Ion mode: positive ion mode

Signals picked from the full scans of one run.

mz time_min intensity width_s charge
717.321 6.00 3.8e3 3 1
289.599 6.01 3.4e3 4 -
241.981 6.01 1.5e4 2 -
321.214 6.01 1.5e4 3 -
188.921 6.01 1.3e4 2 -
316.058 6.01 1.3e4 3 -
318.879 6.01 1.2e4 1 -
100.112 6.01 4.4e3 1 -
77.039 6.01 4.3e3 1 -
216.950 6.01 4.1e3 23 -
457.400 6.02 2.0e4 3 1
566.320 6.02 2.0e4 2 1
330.122 6.02 5.0e3 3 2
604.290 6.02 2.0e4 3 1
459.355 6.02 1.9e4 3 1
321.624 6.02 9.1e3 3 2
314.305 6.02 8.0e3 3 1
621.282 6.02 6.5e3 3 1
628.293 6.02 6.1e3 3 1
313.635 6.02 4.4e3 3 -
283.661 6.02 4.0e3 2 -
177.954 6.02 3.7e3 27 -
333.625 6.02 3.5e3 4 2
327.076 6.03 5.4e3 4 1
391.244 6.03 5.0e3 3 1
389.228 6.03 3.5e3 9 1
229.143 6.04 3.6e3 3 -
237.002 6.04 3.5e3 3 -
215.092 6.06 5.1e3 178 -
231.907 6.07 4.8e3 9 -
341.303 6.07 4.6e3 30 -
185.115 6.08 6.3e3 43 -
475.278 6.09 5.5e3 34 -
165.991 6.09 4.6e3 4 -
303.231 6.09 4.0e3 3 1
330.336 6.10 1.5e4 3 1
255.945 6.11 1.2e4 24 -
448.340 6.11 1.1e4 3 1
272.933 6.11 7.5e3 20 -
236.999 6.11 3.6e3 10 -
491.244 6.11 8.0e3 33 -
61.008 6.12 7.2e3 176 -
435.286 6.12 1.6e4 35 -
235.169 6.13 4.7e3 3 -
508.337 6.13 3.6e3 4 -
528.307 6.13 8.5e3 3 1
454.290 6.14 1.5e4 3 1
246.626 6.14 5.1e3 2 -
367.145 6.14 4.5e3 5 2
125.085 6.14 4.3e3 12 -
476.278 6.14 3.8e3 5 -
717.320 6.15 1.2e4 5 1
313.272 6.15 1.2e4 3 1
570.354 6.15 5.0e3 3 -
452.274 6.15 3.5e3 3 1
239.966 6.16 7.2e3 3 1
286.310 6.16 5.0e3 4 1
462.296 6.16 1.0e4 3 1
240.099 6.16 4.3e3 3 -
279.233 6.17 2.1e4 4 1
580.290 6.17 1.4e4 3 1
276.654 6.17 5.1e3 4 -
597.284 6.17 4.8e3 3 -
336.220 6.17 3.5e3 3 -
496.567 6.17 1.1e4 2 -
309.623 6.17 8.4e3 3 2
268.656 6.17 4.2e3 1 -
597.277 6.17 4.1e3 2 1
340.320 6.18 1.3e4 4 -
217.104 6.18 3.6e3 2 -
341.312 6.18 4.9e3 6 1
81.521 6.19 2.3e4 173 -
229.139 6.21 3.5e3 7 -
332.332 6.23 1.2e4 3 -
239.966 6.23 7.6e3 3 -
126.993 6.23 3.8e3 2 -
282.907 6.23 3.7e3 9 -
217.107 6.23 3.5e3 3 -
504.308 6.24 7.3e3 3 1
796.539 6.25 1.2e4 3 1
668.412 6.25 4.4e3 3 -
353.685 6.25 3.5e3 3 -
632.389 6.25 3.4e3 3 1
546.355 6.26 1.9e4 3 1
757.468 6.26 1.2e4 3 -
303.231 6.26 7.7e3 4 -
239.969 6.26 6.9e3 4 -
292.655 6.26 4.9e3 3 2
336.309 6.27 1.3e4 3 1
151.096 6.27 7.7e3 3 -
401.287 6.27 4.1e3 5 -
492.241 6.28 2.2e4 3 1
380.339 6.28 6.2e3 4 1
329.209 6.28 6.0e3 3 1
375.204 6.28 5.0e3 4 1
352.304 6.28 3.4e3 3 -
449.196 6.28 1.5e4 3 1
454.513 6.28 9.8e3 2 -
255.631 6.28 7.0e3 3 -
538.249 6.28 5.1e3 3 -
691.460 6.28 4.7e3 3 -
490.223 6.28 4.4e3 3 -
729.418 6.28 3.6e3 3 -
494.290 6.30 2.2e4 3 2
647.434 6.30 9.1e3 4 -
582.300 6.30 5.7e3 1 -
513.261 6.30 5.1e3 1 2
664.726 6.30 4.7e3 3 -
343.197 6.30 4.0e3 3 2
991.665 6.31 8.2e3 3 1
618.246 6.31 5.9e3 3 -
565.783 6.31 5.2e3 3 -
685.391 6.31 5.2e3 4 1
558.299 6.31 4.1e3 3 2
570.263 6.31 3.5e3 3 -
450.353 6.31 3.5e3 2 -
987.567 6.31 3.5e3 2 1
482.736 6.31 3.5e3 3 2
603.297 6.31 2.2e4 3 1
507.322 6.31 1.5e4 2 2
526.301 6.31 1.5e4 3 2
280.170 6.31 1.4e4 4 -
564.315 6.31 1.4e4 4 1
184.073 6.31 1.2e4 3 -
356.528 6.31 1.1e4 3 3
289.177 6.31 1.0e4 3 2
269.647 6.31 9.3e3 4 -
762.977 6.31 8.6e3 2 2
177.957 6.31 8.1e3 4 -
259.658 6.31 7.9e3 3 1
502.347 6.31 7.8e3 3 1
318.118 6.31 7.6e3 3 -
518.732 6.31 7.4e3 1 -
586.306 6.31 7.1e3 3 1
524.298 6.31 7.1e3 3 2
602.272 6.31 6.5e3 3 -
374.188 6.31 6.5e3 3 2
302.136 6.31 6.1e3 3 -
267.943 6.31 6.0e3 2 -
258.643 6.31 5.8e3 3 -
782.562 6.31 5.6e3 9 -
665.258 6.31 4.7e3 4 1
595.259 6.31 4.6e3 3 1
619.256 6.31 4.5e3 3 -
534.790 6.31 4.5e3 3 -
765.979 6.31 4.0e3 2 2
302.634 6.31 3.6e3 4 -
498.091 6.31 3.6e3 1 -
480.308 6.32 2.2e4 3 1
280.174 6.32 1.3e4 4 -
603.410 6.32 1.2e4 4 -
620.690 6.32 1.1e4 3 -
479.329 6.32 8.9e3 4 -
318.617 6.32 8.5e3 4 -
269.643 6.32 8.0e3 3 -
641.362 6.32 6.2e3 5 1
310.631 6.32 4.5e3 3 -
297.146 6.32 4.3e3 3 2
648.461 6.32 4.0e3 3 1
664.245 6.32 3.9e3 4 -
493.791 6.32 3.8e3 4 -
557.287 6.32 3.6e3 3 -
641.368 6.33 5.9e3 4 1
444.369 6.33 5.7e3 2 1
321.182 6.33 4.5e3 4 2
604.428 6.33 5.6e3 1 -
576.655 6.34 1.6e4 3 -
559.383 6.34 1.6e4 4 -
544.334 6.34 1.1e4 3 1
528.317 6.34 3.7e3 3 2
365.135 6.35 1.9e4 8 1
280.657 6.35 1.5e4 3 -
560.409 6.35 8.4e3 4 1
299.169 6.35 5.6e3 4 2
532.619 6.35 1.4e4 3 -
553.311 6.35 8.6e3 4 1
393.261 6.35 5.4e3 6 1
515.356 6.36 2.0e4 3 -
229.139 6.36 3.4e3 2 -
399.249 6.36 1.5e4 3 -
402.354 6.36 1.1e4 4 1
488.583 6.36 7.3e3 3 -
509.285 6.37 7.7e3 4 1
255.140 6.37 4.5e3 5 2
473.263 6.37 4.5e3 3 -
435.810 6.37 3.5e3 3 -
472.359 6.38 1.6e4 4 1
428.332 6.38 1.3e4 5 -
271.154 6.38 1.0e4 2 1
405.463 6.38 5.3e3 3 -
315.180 6.38 5.1e3 4 1
337.271 6.38 4.7e3 4 1
437.198 6.38 4.4e3 6 -
449.501 6.38 3.7e3 3 -
184.002 6.38 8.9e3 40 -
465.260 6.38 6.5e3 4 1
384.307 6.38 6.4e3 5 -
752.509 6.38 4.7e3 3 -
246.129 6.38 4.2e3 4 -
377.208 6.38 4.0e3 4 -
